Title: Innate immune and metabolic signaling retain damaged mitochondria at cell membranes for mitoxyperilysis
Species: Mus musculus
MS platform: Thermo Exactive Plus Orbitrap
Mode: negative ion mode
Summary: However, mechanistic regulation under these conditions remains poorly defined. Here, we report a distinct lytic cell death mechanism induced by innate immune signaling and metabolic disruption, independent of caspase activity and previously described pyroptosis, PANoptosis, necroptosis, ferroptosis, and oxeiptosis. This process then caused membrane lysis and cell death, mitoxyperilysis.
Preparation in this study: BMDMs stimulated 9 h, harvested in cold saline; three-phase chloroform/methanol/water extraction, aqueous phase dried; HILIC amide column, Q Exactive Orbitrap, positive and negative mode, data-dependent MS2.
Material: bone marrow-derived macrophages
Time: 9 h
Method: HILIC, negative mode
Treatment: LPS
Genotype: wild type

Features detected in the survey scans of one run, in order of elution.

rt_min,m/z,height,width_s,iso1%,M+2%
34.34,226.932,5.1e4,741,-,-
35.93,115.004,4.6e4,23,-,-
36.22,115.004,4.5e4,20,-,-
36.56,115.004,5.3e4,25,-,-
37.06,115.004,5.6e4,23,-,-
37.48,117.056,6.0e4,1110,-,-
37.82,115.004,4.7e4,25,-,-
37.90,99.009,8.4e4,1142,-,-
38.20,134.866,5.2e4,336,-,-
38.41,115.004,4.9e4,28,-,-
38.45,103.999,1.6e5,771,-,-
39.20,101.024,2.1e5,1185,4,-
39.20,115.004,5.1e4,40,-,-
39.24,208.935,4.6e4,738,-,-
40.11,115.004,4.7e4,45,-,-
40.16,88.988,5.8e5,567,-,-
40.16,77.013,4.9e4,644,-,-
40.24,118.023,4.4e4,871,-,-
40.62,145.051,5.6e4,1301,-,-
40.66,103.040,8.6e4,1195,-,-
40.70,149.009,7.6e4,497,-,-
41.03,115.004,5.1e4,40,-,-
41.70,268.942,4.2e5,753,-,-
41.70,105.019,6.0e4,714,-,-
41.74,76.988,1.1e5,25,-,-
41.74,207.968,8.3e4,799,-,-
41.79,103.015,4.8e4,33,-,-
41.83,236.105,8.5e5,7,-,-
41.83,221.155,5.4e5,7,12,-
41.83,309.171,3.8e5,10,-,-
41.83,90.020,3.7e5,38,-,-
41.83,114.020,3.6e5,1125,-,-
41.83,116.035,2.3e5,20,-,-
41.83,88.004,2.1e5,90,-,-
41.83,91.004,8.1e4,1040,-,-
41.83,327.181,6.8e4,10,-,-
41.83,291.160,5.7e4,15,-,-
41.83,239.129,4.5e4,20,-,-
41.87,74.024,5.3e5,20,-,-
41.87,96.009,3.4e5,25,-,-
41.87,84.009,2.7e5,15,-,-
41.87,102.020,1.9e5,15,-,-
41.87,100.004,1.7e5,15,-,-
41.87,363.221,1.7e5,12,-,-
41.87,72.009,1.3e5,17,-,-
41.87,304.909,8.9e4,629,-,-
41.87,227.165,8.2e4,15,-,-
41.87,329.233,7.8e4,12,-,-
41.87,213.150,7.3e4,20,-,-
41.87,129.031,7.1e4,15,-,-
41.87,69.009,7.0e4,17,-,-
41.87,215.165,6.3e4,12,-,-
41.87,208.921,5.5e4,639,-,-
41.87,229.181,5.3e4,10,-,-
41.87,158.127,4.1e4,15,-,-
41.91,171.139,8.2e5,10,6,-
41.91,86.025,5.7e5,15,-,-
41.91,113.036,4.0e5,15,-,-
41.91,111.020,2.4e5,15,-,-
41.91,185.155,2.3e5,12,-,-
41.91,99.020,1.9e5,15,-,-
41.91,125.899,1.2e5,17,-,-
41.91,241.181,9.1e4,12,-,-
41.91,141.031,6.9e4,15,-,-
41.91,255.197,6.8e4,15,-,-
41.91,285.207,5.7e4,17,-,-
41.91,155.046,4.7e4,15,-,-
41.91,87.020,4.1e4,17,-,-
41.95,172.958,7.0e5,514,-,-
41.95,269.212,4.4e5,12,12,-
41.95,271.228,4.2e5,10,14,-
41.95,97.041,3.4e5,15,-,-
41.95,95.025,3.1e5,12,-,-
41.95,92.025,3.1e5,15,-,-
41.95,82.030,2.5e5,15,-,-
41.95,125.036,2.4e5,12,-,-
41.95,107.025,2.4e5,12,-,-
41.95,154.947,2.3e5,444,-,-
41.95,313.238,1.9e5,12,16,-
41.95,65.014,1.9e5,12,-,-
41.95,136.052,1.5e5,12,-,-
41.95,122.036,1.5e5,10,-,-
41.95,65.998,1.4e5,15,-,-
41.95,315.254,1.3e5,7,-,-
41.95,134.036,1.2e5,12,-,-
41.95,138.020,1.2e5,12,-,-
41.95,243.196,1.2e5,10,-,-
41.95,137.036,1.0e5,12,-,-
41.95,391.216,9.1e4,10,-,-
41.95,283.228,8.4e4,17,-,-
41.95,108.020,8.1e4,15,-,-
41.95,127.051,7.9e4,15,-,-
41.95,110.036,7.5e4,15,-,-
41.95,311.223,7.1e4,10,-,-
41.95,277.144,7.1e4,10,-,-
41.95,152.046,6.7e4,12,-,-
41.95,101.036,6.5e4,12,-,-
41.95,123.020,6.1e4,12,-,-
41.95,174.947,6.0e4,32,-,-
41.95,139.051,5.8e4,17,-,-
